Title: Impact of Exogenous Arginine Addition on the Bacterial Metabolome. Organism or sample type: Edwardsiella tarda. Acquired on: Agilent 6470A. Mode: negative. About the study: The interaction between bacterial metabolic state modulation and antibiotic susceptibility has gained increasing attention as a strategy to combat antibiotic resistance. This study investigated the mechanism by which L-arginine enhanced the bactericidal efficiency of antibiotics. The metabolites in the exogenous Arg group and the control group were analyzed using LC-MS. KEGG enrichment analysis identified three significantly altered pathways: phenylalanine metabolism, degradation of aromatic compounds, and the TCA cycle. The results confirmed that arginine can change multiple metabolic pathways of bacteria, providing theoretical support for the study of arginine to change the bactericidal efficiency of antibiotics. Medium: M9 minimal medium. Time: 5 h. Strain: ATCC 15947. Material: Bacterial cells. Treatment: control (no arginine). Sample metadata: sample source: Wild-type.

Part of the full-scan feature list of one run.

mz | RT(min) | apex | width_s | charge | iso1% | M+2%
349.236 | 10.63 | 4.2e6 | 5 | 1 | 19 | -
521.287 | 10.63 | 1.4e6 | 13 | - | - | -
130.970 | 10.63 | 1.1e6 | 12 | - | - | -
417.222 | 10.63 | 1.0e6 | 5 | - | - | -
485.210 | 10.63 | 7.8e5 | 4 | - | - | -
553.197 | 10.63 | 6.6e5 | 2 | - | - | -
449.301 | 10.64 | 1.3e6 | 8 | - | - | -
371.279 | 10.64 | 7.0e5 | 3 | - | - | -
115.943 | 10.65 | 1.2e6 | 8 | - | - | -
130.936 | 10.66 | 9.3e5 | 10 | - | - | -
115.915 | 10.66 | 7.9e5 | 5 | - | - | -
450.286 | 10.67 | 5.8e5 | 5 | - | - | -
586.245 | 10.68 | 1.3e6 | 15 | 1 | 25 | -
449.097 | 10.68 | 9.7e5 | 17 | 1 | 26 | -
112.963 | 10.68 | 9.5e5 | 6 | - | - | -
507.225 | 10.68 | 7.1e5 | 14 | - | - | -
130.916 | 10.69 | 1.7e6 | 8 | - | - | -
239.059 | 10.70 | 2.2e6 | 25 | - | - | -
112.317 | 10.70 | 1.6e6 | 16 | - | - | -
441.226 | 10.70 | 9.4e5 | 8 | - | - | -
144.991 | 10.70 | 9.0e5 | 19 | - | - | -
112.979 | 10.70 | 6.9e5 | 13 | - | - | -
133.922 | 10.71 | 5.4e6 | 8 | 1 | 11 | -
223.028 | 10.71 | 2.7e6 | 30 | - | - | -
653.230 | 10.71 | 2.7e6 | 16 | - | - | -
117.935 | 10.71 | 2.1e6 | 8 | - | - | -
134.920 | 10.71 | 1.3e6 | 8 | - | - | -
928.837 | 10.71 | 6.8e5 | 37 | - | - | -
283.264 | 10.72 | 3.4e6 | 3 | 1 | 19 | -
102.931 | 10.72 | 1.8e6 | 8 | - | - | -
248.967 | 10.72 | 5.6e5 | 17 | - | - | -
112.319 | 10.72 | 5.4e5 | 17 | - | - | -
269.248 | 10.73 | 3.4e6 | 4 | 1 | 15 | -
473.221 | 10.73 | 1.2e6 | 6 | - | - | -
113.006 | 10.73 | 1.1e6 | 13 | - | - | -
313.078 | 10.73 | 1.0e6 | 22 | - | - | -
780.522 | 10.73 | 9.2e5 | 5 | 1 | 51 | -
157.010 | 10.73 | 6.8e5 | 29 | - | - | -
337.236 | 10.73 | 6.3e5 | 4 | - | - | -
316.957 | 10.73 | 5.5e5 | 50 | - | - | -
773.589 | 10.74 | 2.6e6 | 9 | 1 | 54 | 17
112.970 | 10.74 | 1.1e6 | 8 | - | - | -
440.223 | 10.75 | 2.6e6 | 8 | - | - | -
283.110 | 10.75 | 2.0e6 | 9 | 1 | 16 | -
589.901 | 10.75 | 1.0e6 | 45 | - | - | -
789.206 | 10.75 | 7.3e5 | 15 | - | - | -
116.905 | 10.75 | 6.2e5 | 11 | - | - | -
585.242 | 10.76 | 4.6e6 | 16 | - | - | -
721.218 | 10.76 | 1.4e6 | 14 | - | - | -
426.922 | 10.76 | 1.1e6 | 48 | - | - | -
562.898 | 10.76 | 8.7e5 | 43 | - | - | -
654.233 | 10.78 | 8.0e5 | 16 | - | - | -
112.980 | 10.78 | 6.1e5 | 6 | - | - | -
435.085 | 10.79 | 9.2e5 | 24 | - | - | -
391.225 | 10.80 | 9.9e5 | 10 | 1 | 20 | -
451.246 | 10.80 | 7.4e5 | 12 | - | - | -
492.774 | 10.80 | 6.5e5 | 23 | - | - | -
633.450 | 10.81 | 3.0e6 | 20 | 1 | 39 | 10
557.210 | 10.82 | 7.5e5 | 57 | 1 | 32 | -
118.925 | 10.86 | 1.2e6 | 5 | - | - | -
915.600 | 10.87 | 6.9e5 | 4 | 1 | 53 | -
477.261 | 10.87 | 5.8e5 | 11 | - | - | -
190.927 | 10.88 | 3.1e6 | 2 | - | - | -
326.903 | 10.88 | 1.4e6 | 2 | - | - | -
146.937 | 10.88 | 1.1e6 | 2 | - | - | -
258.915 | 10.88 | 8.8e5 | 11 | - | - | -
449.285 | 10.88 | 7.4e5 | 8 | - | - | -
113.007 | 10.89 | 1.2e6 | 22 | - | - | -
702.508 | 10.90 | 2.8e6 | 10 | 1 | 37 | -
435.419 | 10.90 | 7.0e5 | 24 | 1 | 26 | -
317.951 | 10.91 | 2.3e6 | 51 | - | - | -
112.980 | 10.92 | 8.1e5 | 8 | - | - | -
385.938 | 10.94 | 1.7e6 | 52 | 1 | 40 | -
622.314 | 10.94 | 7.6e5 | 9 | 1 | 41 | -
1025.587 | 10.95 | 2.1e6 | 44 | 1 | 54 | -
170.943 | 10.95 | 8.9e5 | 51 | - | - | -
600.253 | 10.95 | 8.6e5 | 32 | - | - | -
656.885 | 10.96 | 5.5e6 | 43 | 1 | 15 | -
513.291 | 10.96 | 1.2e6 | 28 | - | - | -
444.891 | 10.96 | 6.1e5 | 40 | - | - | -
1047.568 | 10.96 | 5.8e5 | 28 | - | - | -
662.477 | 10.97 | 7.7e5 | 8 | 1 | 35 | -
533.268 | 10.97 | 7.5e5 | 40 | - | - | -
266.919 | 10.98 | 1.6e6 | 46 | - | - | -
454.926 | 10.98 | 6.4e5 | 50 | - | - | -
449.297 | 10.98 | 6.1e5 | 3 | - | - | -
240.928 | 10.99 | 8.8e5 | 48 | - | - | -
532.265 | 11.01 | 2.6e6 | 66 | - | - | -
792.861 | 11.01 | 2.0e6 | 38 | - | - | -
442.893 | 11.01 | 1.9e6 | 44 | - | - | -
860.849 | 11.01 | 1.1e6 | 36 | - | - | -
306.919 | 11.02 | 3.4e6 | 47 | - | - | -
376.903 | 11.02 | 7.2e5 | 42 | - | - | -
118.925 | 11.03 | 1.3e6 | 8 | - | - | -
308.915 | 11.03 | 1.0e6 | 44 | - | - | -
609.257 | 11.03 | 8.9e5 | 11 | 1 | 34 | -
472.257 | 11.03 | 6.2e5 | 14 | - | - | -
394.890 | 11.04 | 2.1e6 | 5 | - | - | -
396.890 | 11.05 | 7.0e5 | 42 | - | - | -
328.903 | 11.05 | 5.7e5 | 81 | - | - | -
435.287 | 11.06 | 5.9e5 | 29 | - | - | -
677.245 | 11.06 | 5.6e5 | 10 | - | - | -
541.269 | 11.07 | 3.3e6 | 11 | 1 | 32 | -
112.317 | 11.07 | 1.8e6 | 11 | - | - | -
789.205 | 11.07 | 1.3e6 | 10 | 1 | 33 | -
494.910 | 11.07 | 9.3e5 | 40 | - | - | -
857.194 | 11.07 | 7.5e5 | 11 | 1 | 35 | -
173.925 | 11.08 | 4.6e6 | 10 | - | - | -
653.230 | 11.08 | 4.4e6 | 11 | 1 | 30 | 8
721.218 | 11.08 | 2.4e6 | 11 | 1 | 28 | -
578.869 | 11.08 | 1.4e6 | 39 | - | - | -
507.225 | 11.08 | 1.1e6 | 11 | 1 | 26 | 37
112.319 | 11.08 | 8.4e5 | 10 | - | - | -
606.856 | 11.08 | 7.1e5 | 32 | - | - | -
512.878 | 11.08 | 5.7e5 | 33 | - | - | -
174.925 | 11.08 | 5.5e5 | 5 | - | - | -
159.946 | 11.09 | 9.5e5 | 23 | - | - | -
435.269 | 11.11 | 1.1e6 | 43 | - | - | -
450.287 | 11.11 | 6.5e5 | 10 | - | - | -
724.873 | 11.12 | 3.3e6 | 44 | - | - | -
118.925 | 11.12 | 1.2e6 | 5 | - | - | -
538.868 | 11.12 | 8.9e5 | 38 | 1 | 25 | -
1039.602 | 11.12 | 7.0e5 | 23 | - | - | -
603.200 | 11.12 | 6.1e5 | 10 | - | - | -
695.504 | 11.13 | 4.9e6 | 13 | - | - | -
519.296 | 11.13 | 2.2e6 | 37 | 2 | 59 | -
510.881 | 11.13 | 1.6e6 | 38 | - | - | -
646.856 | 11.13 | 9.7e5 | 36 | - | - | -
318.952 | 11.13 | 9.1e5 | 49 | - | - | -
492.233 | 11.13 | 6.1e5 | 35 | - | - | -
925.181 | 11.13 | 5.9e5 | 10 | - | - | -
374.906 | 11.14 | 2.3e6 | 46 | - | - | -
112.980 | 11.14 | 6.4e5 | 8 | - | - | -
342.872 | 11.14 | 6.1e5 | 42 | - | - | -
402.893 | 11.15 | 2.0e6 | 38 | - | - | -
115.915 | 11.15 | 5.7e5 | 5 | - | - | -
696.507 | 11.16 | 2.8e6 | 13 | 1 | 26 | -
238.931 | 11.16 | 2.6e6 | 48 | - | - | -
470.880 | 11.16 | 1.3e6 | 40 | - | - | -
630.886 | 11.16 | 7.0e5 | 39 | - | - | -
341.269 | 11.16 | 1.9e6 | 5 | 1 | 20 | -
395.190 | 11.17 | 7.0e5 | 5 | - | - | -
431.239 | 11.19 | 2.2e6 | 5 | 1 | 24 | -
114.989 | 11.19 | 1.1e6 | 60 | - | - | -
635.201 | 11.19 | 9.1e5 | 5 | - | - | -
499.226 | 11.20 | 1.7e6 | 5 | 1 | 30 | -
567.214 | 11.20 | 1.4e6 | 5 | 1 | 24 | -
703.189 | 11.20 | 7.7e5 | 4 | - | - | -
424.192 | 11.20 | 5.8e5 | 4 | - | - | -
334.906 | 11.21 | 2.1e6 | 42 | - | - | -
115.914 | 11.21 | 5.7e5 | 4 | - | - | -
410.860 | 11.22 | 5.9e5 | 40 | - | - | -
637.589 | 11.23 | 8.0e5 | 17 | 1 | 47 | -
115.898 | 11.23 | 7.8e5 | 5 | - | - | -
130.917 | 11.23 | 6.2e5 | 4 | - | - | -
759.177 | 11.26 | 1.0e6 | 7 | 1 | 35 | -
827.165 | 11.26 | 8.2e5 | 7 | 1 | 34 | -
115.915 | 11.26 | 6.8e5 | 7 | - | - | -
555.213 | 11.27 | 4.3e6 | 6 | 1 | 25 | -
623.201 | 11.27 | 2.4e6 | 6 | 1 | 28 | -
691.189 | 11.27 | 1.6e6 | 6 | 1 | 28 | -
723.535 | 11.27 | 9.2e5 | 16 | 1 | 51 | -
505.185 | 11.27 | 5.9e5 | 5 | - | - | -
329.269 | 11.28 | 3.5e6 | 5 | 1 | 20 | -
383.189 | 11.28 | 2.3e6 | 5 | 1 | 28 | -
112.989 | 11.28 | 1.4e6 | 13 | - | - | -
589.517 | 11.28 | 1.3e6 | 4 | 1 | 38 | -
657.505 | 11.28 | 1.2e6 | 4 | 1 | 37 | -
341.222 | 11.28 | 7.4e5 | 5 | - | - | -
725.494 | 11.28 | 7.1e5 | 4 | 1 | 43 | -
793.481 | 11.28 | 6.0e5 | 4 | 1 | 49 | -
437.197 | 11.28 | 5.7e5 | 5 | - | - | -
397.244 | 11.29 | 1.1e6 | 5 | 1 | 34 | -
113.988 | 11.30 | 2.5e6 | 67 | - | - | -
413.222 | 11.30 | 2.4e6 | 6 | 1 | 25 | -
481.209 | 11.30 | 1.4e6 | 6 | 1 | 20 | -
549.196 | 11.30 | 9.4e5 | 7 | 1 | 30 | -
617.185 | 11.30 | 8.6e5 | 7 | 1 | 32 | -
412.192 | 11.31 | 1.0e6 | 8 | - | - | -
659.279 | 11.31 | 8.5e5 | 12 | 1 | 40 | -
465.231 | 11.31 | 7.4e5 | 6 | 1 | 38 | -
130.951 | 11.31 | 5.9e5 | 5 | - | - | -
601.207 | 11.31 | 5.5e5 | 6 | 1 | 41 | -
591.291 | 11.32 | 3.3e6 | 11 | 1 | 32 | 7
112.962 | 11.33 | 1.2e6 | 4 | - | - | -
199.931 | 11.33 | 5.5e5 | 58 | - | - | -
130.949 | 11.34 | 9.9e5 | 13 | - | - | -
130.937 | 11.34 | 6.2e5 | 22 | - | - | -
294.953 | 11.36 | 3.3e6 | 20 | 1 | 14 | -
634.446 | 11.36 | 1.4e6 | 6 | 1 | 44 | -
430.928 | 11.36 | 1.2e6 | 16 | - | - | -
786.844 | 11.36 | 9.5e5 | 8 | - | - | -
498.915 | 11.36 | 8.6e5 | 13 | 1 | 23 | -
854.832 | 11.36 | 5.6e5 | 7 | - | - | -
582.880 | 11.37 | 4.5e6 | 11 | 1 | 12 | -
362.940 | 11.37 | 4.0e6 | 14 | 1 | 18 | 14
650.868 | 11.37 | 2.7e6 | 9 | - | - | -
718.856 | 11.37 | 1.6e6 | 8 | - | - | -
622.315 | 11.37 | 1.1e6 | 10 | 1 | 40 | -
566.903 | 11.37 | 6.9e5 | 14 | - | - | -
